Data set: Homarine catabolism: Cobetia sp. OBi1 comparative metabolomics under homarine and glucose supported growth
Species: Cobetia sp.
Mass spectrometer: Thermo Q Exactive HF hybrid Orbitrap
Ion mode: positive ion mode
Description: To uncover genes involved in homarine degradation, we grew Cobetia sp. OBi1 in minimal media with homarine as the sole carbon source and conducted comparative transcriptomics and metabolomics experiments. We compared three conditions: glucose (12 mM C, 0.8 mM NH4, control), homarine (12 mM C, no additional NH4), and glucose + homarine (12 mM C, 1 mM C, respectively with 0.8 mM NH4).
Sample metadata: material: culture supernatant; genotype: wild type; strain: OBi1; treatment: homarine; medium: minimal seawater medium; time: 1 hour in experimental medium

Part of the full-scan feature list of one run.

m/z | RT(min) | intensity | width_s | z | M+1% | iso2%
93.058 | 10.95 | 2.3e4 | 25 | - | - | -
221.017 | 10.95 | 1.8e4 | 36 | - | - | -
120.066 | 10.97 | 1.3e5 | 7 | - | - | -
183.018 | 10.97 | 2.3e4 | 10 | - | - | -
431.034 | 10.98 | 1.4e5 | 15 | - | - | -
397.020 | 10.98 | 2.8e4 | 17 | - | - | -
126.103 | 10.98 | 2.4e4 | 67 | - | - | -
258.111 | 10.98 | 2.4e4 | 9 | - | - | -
343.155 | 10.98 | 2.0e4 | 40 | - | - | -
114.055 | 10.98 | 2.0e4 | 24 | - | - | -
591.155 | 10.98 | 1.9e4 | 11 | - | - | -
352.059 | 11.00 | 6.3e4 | 11 | - | - | -
453.016 | 11.00 | 4.2e4 | 17 | - | - | -
375.038 | 11.01 | 1.7e5 | 16 | - | - | -
132.077 | 11.01 | 1.3e5 | 13 | - | - | -
415.018 | 11.01 | 3.5e4 | 13 | - | - | -
211.011 | 11.01 | 2.0e4 | 11 | - | - | -
99.092 | 11.01 | 1.9e4 | 16 | - | - | -
475.298 | 11.01 | 1.9e4 | 9 | - | - | -
71.061 | 11.03 | 1.7e5 | 216 | - | - | -
416.052 | 11.03 | 8.6e4 | 13 | - | - | -
141.047 | 11.03 | 6.2e4 | 15 | - | - | -
173.092 | 11.03 | 4.0e4 | 21 | - | - | -
432.032 | 11.03 | 2.9e4 | 14 | - | - | -
184.170 | 11.03 | 2.1e4 | 18 | - | - | -
120.066 | 11.05 | 1.8e5 | 6 | - | - | -
151.062 | 11.05 | 8.6e4 | 11 | - | - | -
160.074 | 11.05 | 6.8e4 | 11 | - | - | -
123.081 | 11.05 | 3.0e4 | 53 | - | - | -
144.102 | 11.05 | 2.9e4 | 12 | - | - | -
227.371 | 11.05 | 2.5e4 | 90 | - | - | -
211.170 | 11.05 | 2.1e4 | 8 | - | - | -
275.091 | 11.05 | 2.1e4 | 16 | - | - | -
129.066 | 11.06 | 1.4e5 | 14 | - | - | -
217.130 | 11.06 | 7.9e4 | 16 | - | - | -
75.094 | 11.06 | 2.3e4 | 24 | - | - | -
188.129 | 11.06 | 1.9e4 | 11 | - | - | -
113.046 | 11.06 | 1.8e4 | 11 | - | - | -
115.095 | 11.08 | 2.6e4 | 40 | - | - | -
129.077 | 11.08 | 2.0e4 | 19 | - | - | -
179.064 | 11.08 | 2.0e4 | 68 | - | - | -
113.071 | 11.09 | 9.7e4 | 16 | - | - | -
95.050 | 11.09 | 4.6e4 | 4 | - | - | -
122.027 | 11.09 | 1.9e4 | 21 | - | - | -
371.328 | 11.09 | 1.9e4 | 14 | - | - | -
318.976 | 11.11 | 2.6e4 | 9 | - | - | -
176.092 | 11.12 | 3.2e4 | 14 | - | - | -
268.155 | 11.12 | 2.5e4 | 15 | - | - | -
149.083 | 11.14 | 2.2e4 | 81 | - | - | -
279.060 | 11.14 | 2.0e4 | 36 | - | - | -
72.082 | 11.15 | 1.6e5 | 8 | - | - | -
163.076 | 11.15 | 4.7e4 | 160 | - | - | -
135.077 | 11.15 | 2.2e4 | 31 | - | - | -
282.031 | 11.15 | 2.2e4 | 22 | - | - | -
124.004 | 11.15 | 1.9e4 | 15 | - | - | -
217.082 | 11.17 | 1.7e5 | 11 | 1 | 10 | -
272.970 | 11.17 | 8.0e4 | 203 | - | - | -
162.076 | 11.17 | 3.5e4 | 11 | - | - | -
227.369 | 11.17 | 1.9e4 | 7 | - | - | -
106.050 | 11.18 | 9.8e4 | 6 | - | - | -
136.022 | 11.18 | 5.1e4 | 62 | - | - | -
239.064 | 11.18 | 4.2e4 | 11 | - | - | -
84.058 | 11.18 | 4.0e4 | 68 | - | - | -
189.087 | 11.18 | 2.8e4 | 18 | - | - | -
142.004 | 11.18 | 2.0e4 | 9 | - | - | -
218.937 | 11.20 | 2.0e4 | 15 | - | - | -
106.087 | 11.23 | 1.9e5 | 8 | - | - | -
96.056 | 11.25 | 8.2e4 | 10 | - | - | -
85.052 | 11.25 | 3.8e4 | 6 | - | - | -
97.051 | 11.25 | 2.8e4 | 20 | - | - | -
216.113 | 11.25 | 2.4e4 | 25 | - | - | -
101.080 | 11.25 | 2.0e4 | 20 | - | - | -
357.099 | 11.25 | 1.8e4 | 7 | - | - | -
112.062 | 11.26 | 1.9e5 | 8 | - | - | -
130.050 | 11.26 | 7.9e4 | 4 | - | - | -
94.042 | 11.26 | 2.8e4 | 45 | - | - | -
310.045 | 11.26 | 2.7e4 | 8 | - | - | -
126.078 | 11.26 | 2.5e4 | 32 | - | - | -
347.139 | 11.26 | 2.3e4 | 11 | - | - | -
159.023 | 11.26 | 2.1e4 | 20 | - | - | -
195.975 | 11.26 | 1.9e4 | 18 | - | - | -
137.071 | 11.26 | 1.9e4 | 29 | - | - | -
120.056 | 11.28 | 4.7e4 | 10 | - | - | -
112.072 | 11.28 | 3.2e4 | 37 | - | - | -
122.060 | 11.28 | 2.1e4 | 16 | - | - | -
86.097 | 11.29 | 2.9e4 | 11 | - | - | -
88.040 | 11.29 | 2.7e4 | 16 | - | - | -
132.102 | 11.31 | 1.9e5 | 14 | - | - | -
84.081 | 11.31 | 2.0e4 | 12 | - | - | -
84.045 | 11.32 | 1.6e5 | 6 | - | - | -
160.023 | 11.32 | 2.7e4 | 45 | - | - | -
159.031 | 11.34 | 2.9e4 | 29 | - | - | -
164.107 | 11.34 | 1.9e4 | 7 | - | - | -
154.087 | 11.35 | 2.1e4 | 35 | - | - | -
355.369 | 11.35 | 1.9e4 | 10 | - | - | -
140.057 | 11.37 | 3.4e4 | 43 | - | - | -
96.045 | 11.39 | 1.5e5 | 106 | - | - | -
95.061 | 11.39 | 1.0e5 | 5 | - | - | -
106.087 | 11.40 | 1.6e5 | 37 | - | - | -
102.092 | 11.40 | 1.6e5 | 38 | - | - | -
77.039 | 11.40 | 2.5e4 | 103 | - | - | -
115.095 | 11.40 | 2.5e4 | 13 | - | - | -
221.017 | 11.40 | 2.0e4 | 31 | - | - | -
358.202 | 11.40 | 1.9e4 | 30 | - | - | -
150.103 | 11.40 | 1.9e4 | 17 | - | - | -
156.077 | 11.42 | 1.5e5 | 74 | - | - | -
323.057 | 11.42 | 3.7e4 | 35 | - | - | -
429.016 | 11.42 | 3.5e4 | 43 | - | - | -
252.083 | 11.42 | 2.8e4 | 9 | - | - | -
192.025 | 11.42 | 2.4e4 | 11 | - | - | -
371.327 | 11.42 | 1.8e4 | 17 | - | - | -
102.056 | 11.43 | 8.2e4 | 13 | - | - | -
226.038 | 11.43 | 2.3e4 | 10 | - | - | -
219.098 | 11.43 | 2.3e4 | 23 | - | - | -
167.107 | 11.43 | 2.2e4 | 45 | - | - | -
125.043 | 11.43 | 2.2e4 | 42 | - | - | -
211.057 | 11.43 | 2.2e4 | 11 | - | - | -
171.077 | 11.45 | 2.0e4 | 12 | - | - | -
158.077 | 11.46 | 1.3e5 | 57 | - | - | -
396.395 | 11.46 | 6.2e4 | 221 | - | - | -
233.039 | 11.46 | 2.7e4 | 12 | - | - | -
82.538 | 11.46 | 2.6e4 | 58 | - | - | -
230.140 | 11.46 | 2.3e4 | 47 | - | - | -
164.137 | 11.46 | 2.1e4 | 10 | - | - | -
278.066 | 11.46 | 2.0e4 | 41 | - | - | -
122.027 | 11.46 | 1.9e4 | 53 | - | - | -
227.212 | 11.46 | 1.8e4 | 35 | - | - | -
411.990 | 11.48 | 5.1e4 | 204 | - | - | -
71.050 | 11.48 | 2.0e4 | 31 | - | - | -
142.004 | 11.48 | 1.9e4 | 14 | - | - | -
102.092 | 11.49 | 1.6e5 | 7 | - | - | -
103.051 | 11.49 | 9.7e4 | 13 | - | - | -
161.129 | 11.49 | 2.6e4 | 56 | - | - | -
97.065 | 11.51 | 1.9e4 | 26 | - | - | -
112.040 | 11.51 | 1.9e4 | 7 | - | - | -
108.045 | 11.51 | 1.9e4 | 27 | - | - | -
105.034 | 11.51 | 1.8e4 | 6 | - | - | -
132.077 | 11.53 | 9.3e4 | 14 | - | - | -
95.050 | 11.53 | 6.0e4 | 39 | - | - | -
85.040 | 11.53 | 2.0e4 | 12 | - | - | -
76.040 | 11.54 | 1.9e5 | 9 | - | - | -
354.051 | 11.54 | 2.3e4 | 12 | - | - | -
100.040 | 11.54 | 1.9e4 | 32 | - | - | -
117.066 | 11.56 | 1.4e5 | 12 | - | - | -
175.108 | 11.56 | 5.9e4 | 14 | - | - | -
180.062 | 11.56 | 4.7e4 | 15 | - | - | -
294.952 | 11.56 | 2.5e4 | 38 | - | - | -
126.092 | 11.56 | 1.9e4 | 35 | - | - | -
318.975 | 11.57 | 2.2e4 | 34 | - | - | -
86.061 | 11.59 | 1.7e5 | 13 | - | - | -
360.150 | 11.59 | 4.9e4 | 23 | - | - | -
366.109 | 11.59 | 3.7e4 | 24 | - | - | -
158.081 | 11.59 | 3.5e4 | 17 | - | - | -
474.894 | 11.59 | 2.9e4 | 42 | - | - | -
87.045 | 11.61 | 3.5e4 | 13 | - | - | -
352.910 | 11.62 | 2.6e4 | 95 | - | - | -
134.072 | 11.64 | 2.2e4 | 17 | - | - | -
92.071 | 11.64 | 2.1e4 | 56 | - | - | -
334.090 | 11.64 | 1.8e4 | 21 | - | - | -
259.951 | 11.65 | 3.6e4 | 70 | - | - | -
279.060 | 11.65 | 2.3e4 | 46 | - | - | -
151.087 | 11.65 | 2.3e4 | 60 | - | - | -
218.937 | 11.65 | 2.1e4 | 27 | - | - | -
75.094 | 11.65 | 1.9e4 | 41 | - | - | -
107.086 | 11.65 | 1.8e4 | 12 | - | - | -
118.087 | 11.67 | 1.9e5 | 53 | - | - | -
278.904 | 11.67 | 3.0e4 | 143 | - | - | -
277.961 | 11.67 | 2.3e4 | 37 | - | - | -
199.984 | 11.67 | 1.8e4 | 15 | - | - | -
300.977 | 11.68 | 6.6e4 | 72 | 1 | 25 | -
413.988 | 11.68 | 2.5e4 | 48 | - | - | -
158.986 | 11.68 | 1.9e4 | 7 | - | - | -
102.092 | 11.70 | 1.5e5 | 40 | - | - | -
278.995 | 11.70 | 1.1e5 | 75 | 1 | 22 | -
469.939 | 11.70 | 2.5e4 | 52 | - | - | -
128.082 | 11.70 | 2.0e4 | 44 | - | - | -
140.038 | 11.71 | 4.8e4 | 15 | - | - | -
162.076 | 11.71 | 3.0e4 | 16 | - | - | -
294.973 | 11.71 | 2.6e4 | 36 | - | - | -
133.062 | 11.71 | 2.1e4 | 25 | - | - | -
313.996 | 11.71 | 2.1e4 | 25 | - | - | -
184.170 | 11.71 | 2.0e4 | 10 | - | - | -
125.044 | 11.73 | 2.0e4 | 23 | - | - | -
134.045 | 11.76 | 7.0e4 | 16 | - | - | -
400.888 | 11.76 | 3.5e4 | 59 | - | - | -
121.029 | 11.76 | 2.3e4 | 149 | - | - | -
280.993 | 11.76 | 2.2e4 | 61 | - | - | -
157.170 | 11.76 | 2.2e4 | 132 | - | - | -
343.155 | 11.76 | 2.2e4 | 6 | - | - | -
338.962 | 11.76 | 1.9e4 | 13 | - | - | -
268.993 | 11.76 | 1.8e4 | 24 | - | - | -
98.985 | 11.78 | 2.7e4 | 93 | - | - | -
165.064 | 11.78 | 2.0e4 | 8 | - | - | -
456.027 | 11.78 | 1.9e4 | 23 | - | - | -
86.061 | 11.79 | 1.4e5 | 43 | - | - | -
259.009 | 11.79 | 3.1e4 | 79 | - | - | -
319.115 | 11.79 | 1.9e4 | 9 | - | - | -
303.104 | 11.79 | 1.9e4 | 17 | - | - | -
299.943 | 11.81 | 2.7e4 | 72 | - | - | -
213.160 | 11.81 | 2.6e4 | 60 | - | - | -
